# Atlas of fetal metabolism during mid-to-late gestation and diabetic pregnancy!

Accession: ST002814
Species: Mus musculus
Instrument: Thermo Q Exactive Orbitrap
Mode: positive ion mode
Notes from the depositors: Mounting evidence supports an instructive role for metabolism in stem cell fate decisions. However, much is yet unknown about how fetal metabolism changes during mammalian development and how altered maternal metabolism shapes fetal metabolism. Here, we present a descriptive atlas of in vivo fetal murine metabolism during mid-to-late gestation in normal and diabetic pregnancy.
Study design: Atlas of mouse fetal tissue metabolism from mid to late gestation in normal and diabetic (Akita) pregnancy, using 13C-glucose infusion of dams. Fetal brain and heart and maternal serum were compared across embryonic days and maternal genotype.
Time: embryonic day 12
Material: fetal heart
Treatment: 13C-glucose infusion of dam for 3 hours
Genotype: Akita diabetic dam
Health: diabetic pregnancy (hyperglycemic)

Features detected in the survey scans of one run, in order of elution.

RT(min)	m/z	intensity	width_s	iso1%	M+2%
4.02	167.0829	5.6e4	22	-	-
4.02	166.0954	5.2e4	22	-	-
4.02	216.1226	5.0e4	28	-	-
4.02	166.1147	4.6e4	19	-	-
4.02	166.0552	3.9e4	16	-	-
4.02	190.0858	3.0e4	25	-	-
4.02	241.1274	2.8e4	38	-	-
4.02	472.1807	2.5e4	12	-	-
4.02	181.0355	1.9e4	22	-	-
4.02	258.1537	1.6e4	28	-	-
4.02	394.1877	1.6e4	35	-	-
4.02	143.1176	1.6e4	19	-	-
4.02	259.0779	1.6e4	19	-	-
4.02	100.0395	1.4e4	25	-	-
4.02	118.0685	1.2e4	28	-	-
4.07	164.0372	1.5e5	38	-	-
4.07	298.1135	9.8e4	44	-	-
4.07	478.1451	7.1e4	32	32	-
4.07	270.1536	4.9e4	41	-	-
4.07	227.1383	4.4e4	54	-	-
4.07	324.1277	4.2e4	41	-	-
4.07	574.1744	2.9e4	35	-	-
4.07	150.0758	2.1e4	28	-	-
4.07	245.0760	1.9e4	16	-	-
4.07	248.0634	1.8e4	25	-	-
4.07	113.0346	1.5e4	22	-	-
4.07	212.1485	1.4e4	13	-	-
4.13	154.9898	1.2e5	13	-	-
4.13	160.0964	1.2e5	135	-	-
4.13	252.1240	9.1e4	28	29	-
4.13	113.9637	7.0e4	16	-	-
4.13	384.0665	6.2e4	41	-	-
4.13	212.1264	5.6e4	38	-	-
4.13	446.2171	5.3e4	16	-	-
4.13	329.0831	4.8e4	38	-	-
4.13	328.1759	4.0e4	22	-	-
4.13	149.0804	3.9e4	41	-	-
4.13	330.0585	3.9e4	41	-	-
4.13	255.1340	3.7e4	19	-	-
4.13	302.1586	3.3e4	22	-	-
